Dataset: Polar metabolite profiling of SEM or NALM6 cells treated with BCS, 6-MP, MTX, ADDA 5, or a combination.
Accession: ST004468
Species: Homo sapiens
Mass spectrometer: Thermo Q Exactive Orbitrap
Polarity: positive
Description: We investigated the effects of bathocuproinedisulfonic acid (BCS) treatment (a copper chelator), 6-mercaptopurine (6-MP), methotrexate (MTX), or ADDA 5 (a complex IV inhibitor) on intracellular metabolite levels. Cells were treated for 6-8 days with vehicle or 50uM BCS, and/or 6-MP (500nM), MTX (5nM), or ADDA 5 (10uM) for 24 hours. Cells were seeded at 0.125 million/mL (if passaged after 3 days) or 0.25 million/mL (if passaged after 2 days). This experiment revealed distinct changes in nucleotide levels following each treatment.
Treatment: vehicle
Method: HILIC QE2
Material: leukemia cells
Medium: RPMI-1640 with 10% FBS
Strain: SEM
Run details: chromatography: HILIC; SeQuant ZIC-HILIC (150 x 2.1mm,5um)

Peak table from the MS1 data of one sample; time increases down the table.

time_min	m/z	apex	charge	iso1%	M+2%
1.81	767.539	9.6e5	-	-	-
1.81	796.581	8.8e5	-	-	-
1.81	663.453	6.7e5	1	51	-
1.81	538.519	6.3e5	-	-	-
1.81	680.478	4.8e5	-	-	-
1.81	822.634	4.2e5	-	-	-
1.81	701.575	4.2e5	-	-	-
1.81	658.290	4.0e5	-	-	-
1.81	676.301	3.3e5	-	-	-
1.81	520.509	3.3e5	-	-	-
1.81	864.641	3.1e5	-	-	-
1.81	84.284	3.0e5	-	-	-
1.81	776.552	2.9e5	-	-	-
1.81	89.953	2.7e5	-	-	-
1.81	741.524	2.5e5	-	-	-
1.81	662.571	1.7e5	-	-	-
1.81	876.557	1.7e5	-	-	-
1.83	793.591	5.5e5	-	-	-
1.83	818.604	2.7e5	-	-	-
1.83	149.095	2.7e5	-	-	-
1.83	223.063	1.4e5	-	-	-
1.86	750.540	9.1e5	1	47	-
1.86	90.066	7.5e5	-	-	-
1.86	820.619	5.9e5	1	52	-
1.86	800.613	5.4e5	1	55	-
1.86	780.587	5.3e5	1	58	-
1.86	775.638	4.9e5	-	-	-
1.86	804.551	4.2e5	-	-	-
1.86	778.572	4.1e5	1	60	-
1.86	822.598	3.4e5	-	-	-
1.86	721.555	3.2e5	-	-	-
1.86	748.523	3.1e5	1	70	-
1.86	742.535	2.8e5	-	-	-
1.86	824.650	2.7e5	-	-	-
1.86	702.540	2.4e5	-	-	-
1.86	638.570	2.3e5	-	-	-
1.86	85.394	1.9e5	-	-	-
1.86	764.521	1.9e5	-	-	-
1.88	744.589	1.2e6	1	42	-
1.88	720.587	1.2e6	1	43	-
1.88	756.551	1.2e6	1	47	-
1.88	772.618	1.1e6	1	48	-
1.88	87.399	1.0e6	-	-	-
1.88	718.536	9.2e5	-	-	-
1.88	794.566	8.9e5	1	52	-
1.88	700.570	8.8e5	-	-	-
1.88	860.612	8.6e5	1	54	-
1.88	84.620	8.4e5	-	-	-
1.88	89.842	7.3e5	-	-	-
1.88	813.681	7.0e5	1	48	26
1.88	716.557	6.8e5	1	48	-
1.88	81.394	6.7e5	-	-	-
1.88	399.250	6.5e5	-	-	-
1.88	86.951	6.4e5	-	-	-
1.88	384.771	6.0e5	2	56	-
1.88	369.351	6.0e5	-	-	-
1.88	740.521	5.8e5	-	-	-
1.88	435.315	5.7e5	-	-	-
1.88	84.507	5.4e5	-	-	-
1.88	87.623	4.8e5	-	-	-
1.88	692.556	4.7e5	-	-	-
1.88	84.285	4.7e5	-	-	-
1.88	87.511	4.5e5	-	-	-
1.88	798.596	3.8e5	1	63	-
1.88	776.580	3.8e5	-	-	-
1.88	882.601	3.7e5	-	-	-
1.88	90.177	3.7e5	-	-	-
1.88	81.505	3.1e5	-	-	-
1.88	87.398	3.1e5	-	-	-
1.88	87.063	2.8e5	-	-	-
1.88	730.572	2.4e5	-	-	-
1.88	449.148	2.3e5	-	-	-
1.88	87.735	2.3e5	-	-	-
1.88	89.840	2.3e5	-	-	-
1.88	87.175	2.2e5	-	-	-
1.88	755.538	2.2e5	-	-	-
1.88	88.513	1.9e5	-	-	-
1.88	85.398	1.9e5	-	-	-
1.88	681.482	1.8e5	-	-	-
1.88	820.582	1.6e5	-	-	-
1.88	722.509	1.4e5	-	-	-
1.91	478.338	3.8e5	-	-	-
1.91	690.540	3.4e5	-	-	-
1.91	392.253	3.3e5	-	-	-
1.91	680.520	2.5e5	-	-	-
1.91	383.330	1.8e5	-	-	-
1.93	792.588	1.2e6	-	-	-
1.93	774.634	1.0e6	-	-	-
1.93	312.101	1.0e6	-	-	-
1.93	701.554	8.9e5	1	48	-
1.93	327.007	8.0e5	-	-	-
1.93	446.992	7.1e5	-	-	-
1.93	704.523	6.4e5	1	52	-
1.93	221.117	6.1e5	-	-	-
1.93	720.551	6.0e5	-	-	-
1.93	342.190	4.3e5	-	-	-
1.93	438.972	3.5e5	-	-	-
1.93	312.325	3.3e5	-	-	-
1.93	425.010	3.1e5	-	-	-
1.93	378.968	3.1e5	-	-	-
